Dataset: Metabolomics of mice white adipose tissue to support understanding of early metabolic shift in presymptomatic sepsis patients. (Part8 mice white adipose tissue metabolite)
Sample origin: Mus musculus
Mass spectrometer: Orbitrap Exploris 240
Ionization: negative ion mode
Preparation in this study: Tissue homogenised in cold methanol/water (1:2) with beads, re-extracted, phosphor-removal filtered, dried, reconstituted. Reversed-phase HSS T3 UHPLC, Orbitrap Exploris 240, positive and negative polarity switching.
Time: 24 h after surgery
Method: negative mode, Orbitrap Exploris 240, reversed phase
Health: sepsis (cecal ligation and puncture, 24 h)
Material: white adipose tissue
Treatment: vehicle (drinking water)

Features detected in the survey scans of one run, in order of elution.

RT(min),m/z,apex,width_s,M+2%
4.18,489.199,1.0e5,3,-
4.18,219.983,1.0e5,5,-
4.18,377.089,1.0e5,6,-
4.18,248.023,8.8e4,5,-
4.18,222.988,8.8e4,6,-
4.18,481.165,8.6e4,4,-
4.18,274.023,7.8e4,5,-
4.18,229.025,7.7e4,5,-
4.18,508.184,7.6e4,5,-
4.18,396.076,7.5e4,5,-
4.18,767.060,7.4e4,3,-
4.18,314.094,6.9e4,5,-
4.18,401.198,6.8e4,3,-
4.18,693.211,6.6e4,4,-
4.18,722.213,6.5e4,3,45
4.18,293.008,6.4e4,5,-
4.18,256.031,5.8e4,5,-
4.18,571.132,5.8e4,4,-
4.18,319.036,5.7e4,5,-
4.18,333.976,5.6e4,7,-
4.20,433.948,3.9e5,7,8
4.20,358.103,3.8e5,5,-
4.20,220.991,2.9e5,6,-
4.20,377.151,2.0e5,4,-
4.20,404.109,1.8e5,5,-
4.20,608.121,1.2e5,5,-
4.20,89.941,1.2e5,6,-
4.20,306.080,1.2e5,6,-
4.20,363.107,1.1e5,5,-
4.20,519.038,1.1e5,5,-
4.20,232.028,1.0e5,5,-
4.20,87.925,9.2e4,6,-
4.20,387.943,8.8e4,7,-
4.20,507.037,8.1e4,5,24
4.20,257.957,7.4e4,5,-
4.20,288.995,6.8e4,5,-
4.20,937.389,6.7e4,3,-
4.20,230.012,5.9e4,5,-
4.20,464.063,5.7e4,7,-
4.21,89.024,3.6e5,254,-
4.21,403.087,3.3e5,4,-
4.21,428.086,2.9e5,7,-
4.21,317.998,2.2e5,5,-
4.21,255.960,1.3e5,5,-
4.21,314.114,9.4e4,5,-
4.21,392.945,8.4e4,8,-
4.21,419.082,8.3e4,4,-
4.21,344.006,7.2e4,5,-
4.22,235.076,1.8e5,4,-
4.22,307.969,1.5e5,4,34
4.22,449.093,6.8e4,4,-
4.23,102.949,3.5e5,21,-
4.23,342.997,2.5e5,4,-
4.23,136.910,1.7e5,19,-
4.23,389.003,1.3e5,4,-
4.23,447.131,8.9e4,3,-
4.23,287.987,8.7e4,8,-
4.23,146.935,6.4e4,21,-
4.23,299.007,6.0e4,7,-
4.24,352.013,8.7e4,4,-
4.24,332.968,8.1e4,8,-
4.24,158.908,7.0e4,20,-
4.24,343.946,6.5e4,5,-
4.25,362.042,1.1e5,3,-
4.26,257.914,8.9e4,10,-
4.26,234.928,7.4e4,6,-
4.26,360.062,6.0e4,3,-
4.27,239.903,1.7e5,11,-
4.27,234.956,1.0e5,3,-
4.27,279.954,9.0e4,3,-
4.27,380.886,8.3e4,3,-
4.27,325.959,6.3e4,3,-
4.28,274.973,1.3e5,3,-
4.28,130.051,1.0e5,3,-
4.28,264.945,8.1e4,4,-
4.31,286.189,2.2e5,3,-
4.31,117.019,2.2e5,4,-
4.31,116.929,1.7e5,64,-
4.31,241.884,9.3e4,3,-
4.31,251.913,8.4e4,3,-
4.31,261.942,7.5e4,4,-
4.31,243.881,6.8e4,3,-
4.33,326.830,7.5e4,5,-
4.33,183.848,7.5e4,7,-
4.33,238.858,6.3e4,6,-
4.34,229.874,2.1e5,10,-
4.34,219.845,1.9e5,8,-
4.34,155.874,1.8e5,6,-
4.34,187.861,7.8e4,6,-
4.34,231.871,7.7e4,9,-
4.34,189.858,6.2e4,6,-
4.34,494.790,6.0e4,6,-
4.34,255.822,5.7e4,8,-
4.35,205.840,3.3e5,6,-
4.35,197.902,3.2e5,10,-
4.35,207.837,3.2e5,6,-
4.35,134.865,3.1e5,11,-
4.35,180.900,1.9e5,6,-
4.35,307.856,1.5e5,12,-
4.35,163.847,1.4e5,5,-
4.35,219.863,1.3e5,6,-
4.35,221.842,1.3e5,8,-
4.35,161.850,1.2e5,5,-
4.35,199.899,1.1e5,10,-
4.35,157.872,1.0e5,6,-
4.35,209.834,1.0e5,6,-
4.35,187.873,1.0e5,6,-
4.35,511.793,1.0e5,10,-
4.35,129.867,9.3e4,10,-
4.35,223.902,9.1e4,10,-
4.35,293.885,9.0e4,7,-
4.35,465.787,8.9e4,7,-
4.35,248.904,8.8e4,10,-
4.35,213.873,6.9e4,6,-
4.35,338.859,6.9e4,6,-
4.35,148.879,6.5e4,6,-
4.35,252.916,6.5e4,9,-
4.35,162.893,6.0e4,135,-
4.35,257.819,5.9e4,6,-
4.35,189.870,5.9e4,6,-
4.35,182.897,5.9e4,6,-
4.35,123.878,5.7e4,7,-
4.37,238.875,1.1e5,7,-
4.37,303.914,9.1e4,9,-
4.37,153.912,8.8e4,10,-
4.37,197.808,6.7e4,6,-
4.37,211.918,6.6e4,8,-
4.37,275.919,5.9e4,8,-
4.38,371.006,2.5e5,2,-
4.38,137.036,1.8e5,3,-
4.38,350.948,1.8e5,2,-
4.39,341.985,1.2e5,2,-
4.39,340.076,1.1e5,2,-
4.39,362.042,1.1e5,3,-
4.39,352.013,1.0e5,3,-
4.39,343.981,7.5e4,3,-
4.40,262.087,3.5e5,3,-
4.40,244.130,2.4e5,3,-
4.40,483.928,2.3e5,3,-
4.40,262.060,2.3e5,3,-
4.40,187.109,1.6e5,3,-
4.40,425.922,9.2e4,4,31
4.40,264.057,7.4e4,3,-
4.40,401.215,7.0e4,3,-
4.40,437.922,6.5e4,3,-
4.41,506.063,3.1e5,3,-
4.41,461.065,3.0e5,3,-
4.41,305.939,2.4e5,3,-
4.41,460.057,2.4e5,3,-
4.41,315.968,2.3e5,3,-
4.41,307.936,1.3e5,3,-
4.41,451.037,1.3e5,3,-
4.41,370.994,1.1e5,4,-
4.41,367.000,1.1e5,3,-
4.41,334.005,9.4e4,3,-
4.41,280.999,6.7e4,3,-
4.41,317.965,6.7e4,3,-
4.42,336.168,2.4e5,3,-
4.42,302.136,1.2e5,3,-
4.42,314.960,7.7e4,5,-
4.43,572.080,8.3e4,3,-
4.43,346.125,5.9e4,3,-
4.45,205.065,3.0e5,3,-
4.45,231.099,1.2e5,3,-
4.45,349.988,6.3e4,3,-
4.46,132.868,3.8e5,11,-
4.46,160.842,3.4e5,5,-
4.46,162.839,3.4e5,5,-
4.46,364.003,2.5e5,3,-
4.46,126.881,1.8e5,5,-
4.46,170.871,1.6e5,4,-
4.46,219.845,1.5e5,4,-
4.46,207.837,1.5e5,3,-
4.46,164.836,1.2e5,4,-
4.46,172.868,1.2e5,4,-
4.46,136.863,1.1e5,11,-
4.46,180.973,1.1e5,6,-
4.46,345.942,9.3e4,3,-
4.46,256.955,9.1e4,15,-
4.46,238.858,7.9e4,4,-
4.46,183.848,7.8e4,4,-
4.46,199.899,7.4e4,3,-
4.46,213.088,7.1e4,3,-
4.46,170.833,6.9e4,4,-
4.46,138.907,6.7e4,6,-
4.46,153.900,6.4e4,4,-
4.46,161.850,6.1e4,3,-
4.46,197.890,5.6e4,4,-
4.46,343.210,5.6e4,3,-
4.46,189.858,5.6e4,4,-
4.47,267.146,3.5e5,3,-
4.47,217.866,3.5e5,3,-
4.47,102.949,3.0e5,8,-
4.47,229.874,2.1e5,4,-
4.47,353.974,2.0e5,3,-
4.47,136.910,1.9e5,6,-
4.47,180.900,1.7e5,5,-
4.47,197.902,1.7e5,5,-
4.47,205.840,1.6e5,3,-
4.47,308.162,1.5e5,3,-
4.47,128.878,1.4e5,4,-
4.47,343.945,1.1e5,3,-
4.47,187.861,9.9e4,4,-
4.47,221.842,9.1e4,4,-
4.47,326.830,8.2e4,4,-
4.47,123.902,7.8e4,4,-
4.47,511.793,7.6e4,5,-
4.47,182.897,6.7e4,5,-
4.47,163.847,6.0e4,3,-
4.47,248.887,6.0e4,4,-
4.47,185.845,5.7e4,4,-
4.49,445.981,1.1e5,3,-
4.49,386.241,9.9e4,3,-
4.49,258.182,7.2e4,3,-
4.49,372.135,6.1e4,3,-
4.50,186.934,6.3e4,3,-
4.50,359.157,5.7e4,3,-
4.51,664.057,3.0e5,3,-
4.51,633.127,2.5e5,3,-
4.51,232.931,2.4e5,4,-
4.51,188.941,2.0e5,3,-
4.51,103.040,1.7e5,3,-
4.51,332.110,1.6e5,2,-
4.51,343.995,1.4e5,11,-
4.51,111.009,1.3e5,3,-
4.51,190.072,1.3e5,2,-
4.51,764.989,1.2e5,3,44
4.51,185.947,1.2e5,4,-
4.51,229.937,1.2e5,4,-
4.51,68.017,1.1e5,3,-
4.51,157.931,9.9e4,3,-
4.51,665.563,9.8e4,3,-
4.51,143.952,9.7e4,3,-
4.51,260.125,9.4e4,3,-
4.51,175.942,9.0e4,3,-
4.51,649.094,8.8e4,3,-
4.51,141.936,7.9e4,3,-
4.51,669.061,7.8e4,3,-
4.51,189.940,7.7e4,3,-
4.51,711.071,7.3e4,3,-
4.51,329.220,7.1e4,3,-
4.51,687.047,7.0e4,3,-
4.51,663.068,6.8e4,3,-
4.51,205.035,6.6e4,3,-
4.54,247.962,1.1e5,3,-
4.54,237.934,9.0e4,3,-
4.54,244.130,9.0e4,3,-
4.55,429.247,7.2e4,2,-
4.55,344.031,5.7e4,4,-
4.56,296.956,4.1e5,3,13
4.56,313.959,3.5e5,3,-
4.56,108.020,3.5e5,3,-
4.56,402.984,2.6e5,3,-
4.56,152.023,1.9e5,3,-
4.56,337.960,1.3e5,3,-
4.56,303.930,1.1e5,3,-
4.56,341.954,1.1e5,3,-
4.56,250.951,1.0e5,3,-
4.56,396.881,7.2e4,3,-
4.56,279.954,6.7e4,3,-
4.56,364.981,6.6e4,3,-
4.56,278.896,6.5e4,3,-
4.56,150.018,6.4e4,3,-
4.56,295.949,6.2e4,3,-
4.57,239.903,2.1e5,5,-
4.57,197.902,1.6e5,5,-
4.57,288.120,1.4e5,3,-
4.57,286.928,1.3e5,3,-
4.57,276.899,1.0e5,3,-
4.57,236.930,7.3e4,5,-
4.58,248.925,2.1e5,5,-
4.59,308.125,3.4e5,3,-
4.59,362.051,1.2e5,3,-
4.59,366.029,7.9e4,3,-
4.59,405.979,5.6e4,3,-
4.60,403.904,2.0e5,3,-
4.60,405.901,1.9e5,3,-
4.60,111.020,1.5e5,3,-
4.60,356.000,8.7e4,3,-
4.60,375.961,8.4e4,3,-
4.60,187.109,7.8e4,3,-
4.60,110.025,7.2e4,2,-
4.60,376.057,7.2e4,3,-
4.60,357.997,6.0e4,3,-
4.62,342.987,3.7e5,3,-
4.62,102.949,3.4e5,17,-
4.62,200.056,3.4e5,3,-
4.62,540.044,3.1e5,3,-
4.62,359.031,2.8e5,3,-
4.62,576.021,2.2e5,3,-
4.62,463.151,2.0e5,2,-
4.62,302.045,1.7e5,3,-
4.62,383.990,1.6e5,3,-
4.62,488.917,1.4e5,3,-
4.62,407.052,1.2e5,3,-
4.62,332.958,1.1e5,3,-
4.62,371.921,1.0e5,3,-
4.62,331.037,1.0e5,3,-
4.62,385.989,9.7e4,3,-
4.62,466.206,7.7e4,3,-
4.62,487.909,7.3e4,3,-
4.62,365.932,6.7e4,3,-
4.62,437.968,6.3e4,3,-
4.62,390.933,6.2e4,3,-
4.62,455.973,6.0e4,3,-
4.62,311.050,5.7e4,3,-
4.63,336.060,2.2e5,3,-
4.63,231.099,1.7e5,3,-
4.63,217.083,7.8e4,2,-
4.63,353.974,6.6e4,3,-
4.63,364.003,5.9e4,3,-
4.64,323.092,3.6e5,3,-
4.64,103.040,1.5e5,4,-
4.65,276.102,2.8e5,3,-
4.65,429.986,2.5e5,3,-
4.65,329.220,1.1e5,3,-
4.65,428.978,6.7e4,3,-
4.65,575.916,5.6e4,3,-
4.66,336.168,1.6e5,3,-
4.66,344.031,7.9e4,2,-
4.66,345.039,7.7e4,3,-
4.66,387.225,6.3e4,5,-
4.66,334.002,6.2e4,3,-
4.67,259.094,1.1e5,3,-
4.67,377.186,1.1e5,3,-
4.67,339.838,1.0e5,44,-
4.67,511.793,8.1e4,11,-
4.67,465.787,7.9e4,11,-
4.68,403.068,1.6e5,3,-
4.68,393.039,1.1e5,2,-
4.68,383.011,9.4e4,3,-
4.68,358.071,8.4e4,3,-
4.68,153.900,6.0e4,9,-
4.69,379.021,9.9e4,3,-
4.69,368.992,7.9e4,3,-
4.69,280.104,7.3e4,3,-
4.70,444.930,2.0e5,3,70
4.70,454.959,1.9e5,3,-
4.70,245.060,1.6e5,3,-
4.70,263.071,1.6e5,3,-
4.70,332.146,1.4e5,3,-
4.70,270.075,7.4e4,3,-
4.71,464.988,3.4e5,3,-
4.71,565.921,2.0e5,3,-
4.71,409.961,1.3e5,3,-
4.71,99.045,1.1e5,3,-
4.71,316.115,1.1e5,3,-
4.71,247.962,9.8e4,5,-
4.71,388.053,9.3e4,3,-
4.71,237.934,7.9e4,5,-
4.71,487.978,6.2e4,3,-
4.73,249.934,2.2e5,3,-
4.73,259.962,1.2e5,3,-
4.73,187.042,1.1e5,3,-
4.73,138.907,9.4e4,10,-
4.73,285.909,6.9e4,7,-
4.73,304.152,6.7e4,3,-
4.73,251.931,6.1e4,3,-
4.73,92.920,5.7e4,10,-
4.74,126.881,2.4e5,10,-
4.74,170.871,2.0e5,10,-
4.74,155.874,2.0e5,27,-
4.74,128.878,1.6e5,9,-
4.74,172.868,1.3e5,10,-
4.74,201.088,1.1e5,3,-
4.74,238.858,9.3e4,5,-
4.74,326.830,8.8e4,10,-
4.74,182.897,8.2e4,10,-
4.74,416.252,8.1e4,3,-
4.74,189.858,7.7e4,9,-
4.74,248.887,7.3e4,9,-
4.74,197.890,6.2e4,10,-
4.75,292.167,3.8e5,3,-
4.75,249.091,3.6e5,3,-
4.75,187.861,1.3e5,5,-
4.75,257.914,8.8e4,9,-
4.75,348.008,7.5e4,3,-
4.75,185.845,7.2e4,10,-
4.75,337.980,6.1e4,3,-
4.75,414.247,5.9e4,3,-
4.76,217.866,3.6e5,5,-
4.76,227.894,3.3e5,9,-
4.76,187.109,2.3e5,3,-
4.76,229.874,2.2e5,9,-
4.76,197.902,1.8e5,9,-
4.76,368.025,1.8e5,3,-
4.76,219.845,1.6e5,5,-
4.76,331.060,1.2e5,3,-
4.76,221.842,1.2e5,5,-
4.76,316.152,9.5e4,5,-
4.76,123.902,8.7e4,9,-
4.76,333.060,8.7e4,3,-
4.76,231.871,7.7e4,9,-
4.76,321.031,7.6e4,3,-
4.76,330.051,7.1e4,3,-
4.76,320.023,7.1e4,3,-
4.76,170.833,6.7e4,5,-
4.76,163.847,6.6e4,6,-
4.76,219.863,6.3e4,5,-
4.76,257.819,5.9e4,5,-
